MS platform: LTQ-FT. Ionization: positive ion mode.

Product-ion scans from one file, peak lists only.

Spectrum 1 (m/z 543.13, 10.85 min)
(458.46 1000); (290.71 85); (374.59 73)

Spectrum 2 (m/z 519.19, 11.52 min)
(194.98 1000); (356.89 639); (324.99 271); (162.94 203); (356.24 134); (324.26 65); (176.81 63)

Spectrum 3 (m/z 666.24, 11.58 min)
(518.73 1000); (356.75 418); (194.98 198); (325.00 126)

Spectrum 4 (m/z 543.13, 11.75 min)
(381.05 1000)

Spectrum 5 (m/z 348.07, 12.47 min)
(135.91 1000); (118.98 61)

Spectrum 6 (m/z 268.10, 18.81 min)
(135.93 1000)

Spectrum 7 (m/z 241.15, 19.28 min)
(196.00 1000); (128.06 285); (83.90 203); (143.98 174); (197.12 71); (213.21 51); (168.12 41); (223.11 38); (97.97 35)

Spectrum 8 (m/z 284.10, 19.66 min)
(151.94 1000)

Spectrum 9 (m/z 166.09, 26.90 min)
(119.90 1000); (148.90 46)

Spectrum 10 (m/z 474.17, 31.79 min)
(327.12 1000); (345.15 213); (456.22 184)

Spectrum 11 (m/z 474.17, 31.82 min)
(327.12 1000); (345.15 214); (456.17 185)

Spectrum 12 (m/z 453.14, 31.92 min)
(291.06 1000); (301.05 659); (272.98 128); (435.00 112); (417.11 110); (283.02 82)

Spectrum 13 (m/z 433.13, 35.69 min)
(287.03 1000); (126.87 243)

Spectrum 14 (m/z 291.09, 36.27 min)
(122.90 1000); (138.89 905); (164.94 476); (150.98 249); (273.02 229); (231.19 198); (161.99 114); (147.00 60)

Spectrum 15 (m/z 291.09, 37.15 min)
(122.92 1000); (138.91 886); (164.94 435); (150.95 269); (273.08 200); (147.05 66)

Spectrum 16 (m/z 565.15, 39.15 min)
(547.23 1000); (529.17 428); (427.16 262); (511.06 233); (499.19 178); (546.63 99); (445.06 94); (481.18 62); (457.09 53); (469.21 40); (475.17 34)

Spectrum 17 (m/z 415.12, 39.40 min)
(323.04 1000); (397.10 688); (238.92 678); (147.01 381); (305.10 258); (396.49 186); (379.15 30)

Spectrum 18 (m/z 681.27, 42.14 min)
(663.22 1000); (645.20 383); (337.06 248); (319.11 238); (301.15 127); (631.13 91); (649.20 57); (259.05 35)

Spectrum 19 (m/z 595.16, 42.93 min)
(287.05 1000); (449.15 792); (433.07 40)

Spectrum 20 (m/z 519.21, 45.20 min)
(501.21 1000); (343.21 664); (325.18 477); (357.10 225); (483.24 197); (251.16 192); (270.95 177); (372.45 122); (307.20 100); (475.26 98); (510.26 92); (426.99 67); (502.27 66); (367.15 65); (390.10 65); (474.22 64); (465.67 61); (342.59 60)

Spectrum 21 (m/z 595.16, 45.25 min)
(449.13 1000); (287.05 788)

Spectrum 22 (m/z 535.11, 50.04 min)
(287.10 1000); (449.07 91); (517.10 43); (491.23 39)

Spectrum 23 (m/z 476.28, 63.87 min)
(335.19 1000); (458.13 54)

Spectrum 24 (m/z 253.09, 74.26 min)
(150.92 1000); (253.09 997); (235.20 526); (225.04 175); (238.15 145); (197.13 107); (167.09 94); (128.78 92); (217.20 63); (165.01 52); (151.96 51); (102.90 45); (216.55 41); (207.21 39); (178.91 34); (175.13 32)

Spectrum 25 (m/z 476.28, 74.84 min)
(335.19 1000); (458.16 36)

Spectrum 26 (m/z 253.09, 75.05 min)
(150.96 1000); (253.08 854); (235.24 540); (225.10 218); (238.25 137); (234.64 107); (152.04 102); (129.03 90); (240.82 84); (211.08 78); (216.96 59); (102.97 56); (207.00 54); (237.63 53); (179.04 50); (104.93 42); (171.11 41); (161.10 36)

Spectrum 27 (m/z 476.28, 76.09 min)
(458.19 1000); (335.26 660); (415.29 88); (261.18 61)

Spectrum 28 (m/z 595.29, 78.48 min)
(335.20 1000); (577.27 196); (559.26 69); (317.32 54); (576.66 41); (261.03 34)

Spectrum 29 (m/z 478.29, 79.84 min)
(337.28 1000); (460.22 32)

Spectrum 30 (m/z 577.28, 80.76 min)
(335.23 1000); (559.23 587); (317.23 174); (415.31 135); (243.26 135); (261.17 96); (299.23 40)

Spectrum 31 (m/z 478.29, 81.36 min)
(460.16 1000); (337.30 615); (263.25 54); (417.06 41)

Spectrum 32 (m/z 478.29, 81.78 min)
(460.27 1000); (337.28 795); (417.15 46); (263.28 36)

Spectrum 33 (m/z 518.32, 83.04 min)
(500.33 1000); (183.98 303)

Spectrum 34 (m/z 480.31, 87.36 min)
(339.27 1000); (462.13 39)

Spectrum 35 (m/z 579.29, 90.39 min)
(561.18 1000); (337.28 486); (317.04 153); (335.02 112); (245.27 56)

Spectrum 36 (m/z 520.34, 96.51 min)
(502.36 1000); (183.97 299)

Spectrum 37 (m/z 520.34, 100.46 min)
(502.35 1000); (184.06 289)

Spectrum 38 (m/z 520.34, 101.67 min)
(502.45 1000); (184.04 296)

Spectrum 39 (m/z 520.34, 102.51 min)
(502.39 1000); (184.01 293)

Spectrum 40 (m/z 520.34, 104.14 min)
(502.37 1000); (184.05 284)
